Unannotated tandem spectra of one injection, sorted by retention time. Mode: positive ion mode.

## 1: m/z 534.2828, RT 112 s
155.115 <0.13> 165.060 <0.14> 193.051 <0.54> 194.053 <0.09> 222.117 <0.87> 223.117 <0.12> 250.115 <0.18> 270.100 <0.12> 272.267 <0.09> 293.189 <0.34> 295.056 <0.09> 308.196 <0.09> 310.215 <0.85> 311.215 <0.33> 321.183 <0.10> 329.326 <0.11> 336.193 <0.19> 484.243 <0.19> 502.258 <1.00> 503.257 <0.48> 532.262 <0.10> 534.286 <0.32>

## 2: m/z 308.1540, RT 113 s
134.120 <0.04> 137.030 <0.05> 145.028 <0.10> 146.037 <0.03> 148.082 <0.04> 150.047 <0.03> 163.038 <0.04> 166.088 <0.04> 177.049 <0.11> 178.052 <0.11> 190.056 <0.08> 193.050 <0.05> 205.077 <0.05> 216.070 <0.25> 217.075 <0.04> 239.076 <0.04> 244.100 <0.24> 245.108 <0.04> 249.108 <0.04> 255.243 <0.05> 276.128 <1.00> 277.130 <0.32>

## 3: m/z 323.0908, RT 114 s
117.035 <0.08> 120.045 <0.05> 126.086 <0.04> 128.053 <0.10> 130.069 <0.07> 132.071 <0.05> 145.027 <0.43> 146.060 <1.00> 147.066 <0.05> 150.066 <0.04> 154.064 <0.03> 157.072 <0.07> 158.070 <0.05> 177.056 <0.53> 178.060 <0.12> 179.065 <0.04> 185.061 <0.07> 187.060 <0.05> 208.096 <0.04> 248.128 <0.15> 249.133 <0.03> 321.196 <0.08>

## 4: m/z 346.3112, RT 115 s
112.113 <0.29> 123.044 <0.57> 127.109 <0.14> 128.111 <0.17> 129.136 <0.14> 147.004 <0.11> 165.054 <0.15> 177.058 <0.11> 184.171 <1.00> 192.045 <0.11> 215.215 <0.16> 219.124 <0.15> 222.118 <0.28> 251.094 <0.13> 253.072 <0.14> 253.234 <0.12> 255.075 <0.11> 255.244 <0.64> 267.244 <0.31> 284.269 <0.32> 293.189 <0.14> 311.269 <0.26>

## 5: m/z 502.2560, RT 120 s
178.029 <0.09> 193.051 <0.57> 194.055 <0.06> 220.101 <0.09> 222.115 <0.28> 236.129 <0.11> 239.140 <0.04> 250.109 <0.40> 251.113 <0.04> 252.126 <0.12> 293.186 <0.20> 294.190 <0.04> 310.214 <1.00> 311.219 <0.19> 312.214 <0.04> 469.244 <0.10> 470.242 <0.05> 471.188 <0.04> 484.235 <0.04> 499.253 <0.12> 500.243 <0.17> 502.253 <0.74>

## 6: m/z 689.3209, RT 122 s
110.094 <0.02> 112.109 <0.04> 155.118 <0.02> 163.041 <0.02> 220.100 <0.05> 222.117 <0.13> 263.179 <0.02> 291.171 <0.05> 293.191 <0.07> 355.174 <0.05> 399.153 <0.02> 455.218 <0.02> 529.295 <0.04> 618.257 <0.02> 661.323 <0.31> 662.328 <0.11> 663.331 <0.02> 671.305 <0.04> 672.298 <0.03> 673.297 <0.02> 687.300 <0.05> 689.319 <1.00>

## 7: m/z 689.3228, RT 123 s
110.095 <0.02> 112.110 <0.03> 155.118 <0.03> 192.105 <0.01> 220.101 <0.02> 222.117 <0.09> 263.181 <0.02> 291.173 <0.04> 292.178 <0.01> 293.188 <0.07> 398.148 <0.02> 399.156 <0.02> 469.223 <0.03> 590.250 <0.01> 618.248 <0.04> 634.303 <0.02> 661.322 <0.20> 662.326 <0.07> 671.303 <0.04> 672.299 <0.03> 687.305 <0.03> 689.320 <1.00>

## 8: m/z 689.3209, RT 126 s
100.072 <0.02> 110.095 <0.02> 112.112 <0.04> 123.047 <0.02> 155.117 <0.03> 220.099 <0.03> 222.116 <0.10> 291.169 <0.02> 293.187 <0.04> 469.225 <0.02> 590.254 <0.02> 618.256 <0.02> 634.305 <0.02> 644.300 <0.01> 661.322 <0.40> 662.326 <0.14> 663.332 <0.04> 671.304 <0.03> 672.303 <0.06> 673.294 <0.02> 687.306 <0.05> 689.320 <1.00>

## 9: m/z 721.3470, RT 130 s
100.072 <0.06> 123.044 <0.08> 155.119 <0.07> 165.058 <0.08> 193.053 <0.14> 220.100 <0.18> 222.116 <1.00> 223.120 <0.10> 250.111 <0.17> 252.125 <0.23> 293.188 <0.31> 510.258 <0.15> 527.282 <0.07> 529.297 <0.33> 530.304 <0.09> 531.317 <0.11> 687.294 <0.08> 689.317 <0.55> 690.319 <0.22> 691.329 <0.10> 719.328 <0.16> 721.345 <0.32>

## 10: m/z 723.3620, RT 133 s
123.046 <0.06> 163.042 <0.07> 193.051 <0.15> 220.099 <0.10> 222.115 <1.00> 223.117 <0.13> 250.108 <0.11> 252.124 <0.34> 287.058 <0.10> 291.170 <0.07> 293.187 <0.44> 294.189 <0.08> 321.183 <0.07> 529.299 <0.13> 531.315 <0.16> 532.318 <0.06> 559.309 <0.07> 689.315 <0.28> 690.320 <0.16> 691.329 <0.10> 721.343 <0.33> 723.357 <0.32>

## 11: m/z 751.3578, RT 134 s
153.056 <0.11> 155.118 <0.22> 193.052 <0.51> 220.099 <0.21> 222.115 <1.00> 223.117 <0.11> 250.109 <0.41> 252.125 <0.44> 293.187 <0.57> 321.181 <0.42> 322.187 <0.12> 323.192 <0.10> 510.260 <0.14> 527.280 <0.13> 540.273 <0.11> 559.309 <0.38> 560.313 <0.14> 561.320 <0.13> 719.328 <0.50> 720.339 <0.22> 721.345 <0.14> 751.356 <0.54>

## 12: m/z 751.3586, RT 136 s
112.110 <0.12> 153.054 <0.13> 155.119 <0.11> 165.056 <0.11> 193.051 <0.55> 220.098 <0.17> 222.116 <1.00> 223.117 <0.14> 250.110 <0.50> 252.127 <0.64> 291.171 <0.13> 293.189 <0.62> 321.182 <0.39> 323.199 <0.33> 510.257 <0.19> 540.272 <0.17> 559.310 <0.47> 561.327 <0.30> 719.333 <0.44> 720.344 <0.22> 721.345 <0.28> 751.356 <0.56>

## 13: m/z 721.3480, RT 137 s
112.110 <0.05> 123.043 <0.04> 155.118 <0.05> 165.057 <0.05> 193.051 <0.07> 220.099 <0.08> 222.115 <0.35> 250.111 <0.06> 252.124 <0.08> 287.058 <0.04> 291.172 <0.04> 293.189 <0.17> 529.303 <0.06> 531.313 <0.05> 661.322 <0.06> 671.311 <0.04> 672.302 <0.05> 689.319 <1.00> 690.319 <0.48> 691.326 <0.15> 719.333 <0.06> 721.352 <0.20>

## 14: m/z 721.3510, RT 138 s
112.109 <0.04> 155.118 <0.04> 163.042 <0.04> 193.051 <0.06> 220.099 <0.06> 222.116 <0.23> 250.110 <0.06> 252.126 <0.05> 291.171 <0.04> 293.189 <0.08> 527.284 <0.06> 529.302 <0.05> 530.299 <0.03> 531.318 <0.04> 618.249 <0.04> 672.302 <0.03> 688.327 <0.04> 689.319 <1.00> 690.321 <0.50> 691.325 <0.11> 719.332 <0.12> 721.347 <0.16>

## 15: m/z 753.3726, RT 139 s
155.120 <0.14> 193.050 <0.44> 220.100 <0.14> 222.116 <1.00> 223.119 <0.12> 250.111 <0.37> 252.125 <0.48> 293.188 <0.83> 294.190 <0.16> 321.182 <0.42> 322.189 <0.14> 323.198 <0.32> 559.313 <0.38> 560.316 <0.14> 561.327 <0.29> 562.327 <0.11> 719.329 <0.85> 720.344 <0.40> 721.348 <0.28> 723.362 <0.11> 751.355 <0.37> 753.366 <0.38>

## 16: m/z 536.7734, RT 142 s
112.075 <0.08> 287.140 <0.09> 303.051 <0.03> 375.244 <0.05> 456.200 <0.09> 456.703 <0.05> 457.207 <0.23> 457.710 <0.14> 458.211 <0.04> 526.758 <1.00> 527.259 <0.59> 527.765 <0.51> 528.266 <0.21> 528.766 <0.05> 536.768 <0.05>

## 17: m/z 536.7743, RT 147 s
414.336 <0.05> 457.208 <0.12> 457.711 <0.06> 526.759 <0.03> 527.767 <1.00> 528.268 <0.64> 528.770 <0.22> 529.271 <0.06>

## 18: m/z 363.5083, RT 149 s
123.043 <0.65> 133.100 <0.30> 153.056 <0.44> 161.135 <0.37> 163.043 <0.39> 189.010 <0.37> 191.036 <0.35> 201.007 <0.43> 218.090 <0.56> 219.021 <0.34> 222.109 <0.55> 242.057 <1.00> 245.049 <0.32> 255.210 <0.69> 263.065 <0.35> 272.073 <0.38> 273.224 <0.43> 279.043 <0.82> 314.252 <0.35> 329.088 <0.30> 338.085 <0.40> 345.047 <0.50>

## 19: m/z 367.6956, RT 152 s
100.075 <0.07> 112.112 <0.07> 123.045 <0.51> 137.061 <0.12> 155.117 <0.08> 165.056 <0.16> 190.053 <0.17> 191.062 <0.13> 192.068 <0.07> 193.075 <0.06> 213.096 <0.11> 222.116 <1.00> 223.120 <0.10> 236.130 <0.08> 280.232 <0.19> 281.233 <0.06> 293.190 <0.22> 300.131 <0.12> 308.094 <0.09> 326.107 <0.53> 327.108 <0.20> 351.302 <0.07>

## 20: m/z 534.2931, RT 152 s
161.134 <0.05> 255.214 <0.06> 414.337 <0.09> 432.347 <0.06> 435.277 <0.03> 456.198 <0.05> 457.207 <0.80> 457.710 <0.28> 458.210 <0.10> 499.238 <0.04> 526.766 <0.04> 527.257 <0.04> 527.766 <1.00> 528.267 <0.42> 528.769 <0.11>

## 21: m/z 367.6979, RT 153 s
112.111 <0.07> 123.045 <0.51> 129.139 <0.06> 155.119 <0.09> 165.057 <0.20> 190.054 <0.14> 191.060 <0.11> 192.067 <0.12> 213.093 <0.07> 222.115 <1.00> 223.118 <0.11> 236.129 <0.09> 249.132 <0.10> 280.231 <0.92> 281.236 <0.14> 293.186 <0.13> 300.126 <0.10> 308.094 <0.06> 326.107 <0.44> 327.109 <0.12> 350.106 <0.06> 351.302 <0.33>

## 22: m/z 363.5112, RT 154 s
123.044 <0.49> 137.061 <0.13> 165.057 <0.25> 192.068 <0.13> 193.052 <0.09> 199.080 <0.10> 201.007 <0.09> 219.017 <0.11> 220.102 <0.10> 222.115 <1.00> 242.052 <0.10> 255.219 <0.09> 266.775 <0.11> 273.219 <0.08> 280.227 <0.12> 283.234 <0.09> 293.191 <0.19> 308.082 <0.18> 326.106 <0.41> 338.081 <0.10> 340.119 <0.13> 356.175 <0.09>

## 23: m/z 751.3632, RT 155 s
110.094 <0.05> 112.111 <0.03> 155.118 <0.05> 193.052 <0.06> 220.100 <0.04> 222.115 <0.18> 250.111 <0.05> 252.125 <0.08> 293.187 <0.08> 321.182 <0.04> 526.258 <0.06> 527.277 <0.04> 557.302 <0.03> 559.310 <0.06> 648.253 <0.04> 701.314 <0.06> 702.313 <0.04> 719.327 <1.00> 720.328 <0.41> 721.335 <0.13> 749.345 <0.03> 751.354 <0.21>

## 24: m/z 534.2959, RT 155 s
145.049 <0.04> 161.131 <0.08> 193.050 <0.04> 255.214 <0.04> 414.330 <0.12> 415.338 <0.04> 416.352 <0.07> 432.348 <0.11> 435.280 <0.04> 456.197 <0.13> 457.206 <0.75> 457.708 <0.39> 458.211 <0.10> 461.740 <0.03> 499.242 <0.04> 525.264 <0.04> 526.755 <0.15> 527.256 <0.08> 527.761 <1.00> 528.264 <0.39> 528.771 <0.13> 529.272 <0.04>

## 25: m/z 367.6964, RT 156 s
112.112 <0.10> 123.045 <0.43> 135.043 <0.08> 163.042 <0.10> 165.058 <0.13> 190.053 <0.20> 191.060 <0.09> 192.069 <0.12> 213.090 <0.08> 222.115 <1.00> 223.119 <0.11> 236.128 <0.08> 280.229 <0.58> 281.234 <0.08> 293.183 <0.23> 298.109 <0.09> 300.130 <0.11> 308.091 <0.15> 326.105 <0.58> 327.110 <0.18> 328.118 <0.09> 351.299 <0.18>

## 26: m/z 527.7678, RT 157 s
97.028 <0.01> 124.112 <0.01> 126.127 <0.01> 127.037 <0.01> 145.052 <0.01> 157.101 <0.01> 161.134 <0.02> 253.196 <0.02> 255.217 <0.01> 414.337 <0.05> 415.340 <0.01> 416.354 <0.03> 432.340 <0.01> 456.198 <0.05> 456.699 <0.04> 457.203 <0.03> 457.712 <0.02> 518.759 <0.03> 519.258 <0.04> 519.760 <0.02> 520.260 <0.02> 527.764 <1.00>

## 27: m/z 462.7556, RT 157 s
97.029 <0.02> 119.085 <0.01> 127.035 <0.02> 129.139 <0.02> 145.050 <0.02> 161.136 <0.03> 222.111 <0.02> 255.218 <0.02> 273.224 <0.02> 284.124 <0.02> 301.092 <0.02> 303.052 <0.02> 308.185 <0.01> 310.861 <0.02> 389.698 <0.02> 391.189 <0.12> 391.698 <0.04> 416.359 <0.11> 453.748 <0.07> 454.237 <0.05> 454.748 <0.03> 462.751 <1.00>

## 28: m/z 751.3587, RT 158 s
155.119 <0.13> 165.056 <0.15> 193.052 <0.30> 220.099 <0.20> 222.117 <0.30> 250.111 <0.25> 252.125 <0.29> 291.172 <0.14> 293.186 <0.18> 321.184 <0.18> 322.191 <0.10> 526.259 <0.11> 527.279 <0.15> 528.779 <0.13> 557.294 <0.12> 559.311 <0.29> 560.309 <0.10> 578.406 <0.12> 719.328 <1.00> 720.330 <0.42> 721.341 <0.20> 751.355 <0.90>

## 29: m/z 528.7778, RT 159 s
161.133 <0.01> 255.214 <0.01> 358.175 <0.01> 416.353 <0.05> 417.356 <0.02> 457.208 <0.08> 457.710 <0.03> 458.209 <0.01> 462.751 <0.01> 519.771 <0.03> 520.266 <0.03> 520.762 <0.02> 521.266 <0.01> 528.776 <1.00>

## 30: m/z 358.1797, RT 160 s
112.108 <0.53> 153.053 <0.58> 159.111 <0.49> 161.130 <1.00> 191.048 <0.67> 219.019 <0.81> 222.116 <0.58> 237.031 <0.68> 242.058 <0.99> 255.217 <0.77> 261.032 <0.99> 273.232 <0.77> 285.032 <0.50> 299.127 <0.71> 300.171 <0.65> 314.133 <0.74> 326.689 <0.92> 334.666 <0.51> 338.093 <0.65> 343.170 <0.73> 349.679 <0.69> 350.180 <0.60>

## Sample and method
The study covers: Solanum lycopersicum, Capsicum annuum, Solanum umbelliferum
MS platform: micrOTOF-Q II
Study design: Untargeted LC-MS/MS metabolomics of dissected aerial tissues of nightshade plants (tomato, pepper, bluewitch nightshade) to map metabolite distribution across plant parts for 3D ion maps. Tissue types such as leaf, stem, flower and fruit are compared.
Preparation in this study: Tissue extracted in 2:2:1 ethyl acetate:methanol:water with bead beating, dried, resuspended in 9:1 methanol:water; Agilent 1290 UHPLC, C18 Kinetex column, Bruker QTOF ESI positive, DDA.
Extract: ethyl acetate:methanol:water 2:2:1
Material: flower
Title: 3D Nightshades MTQ
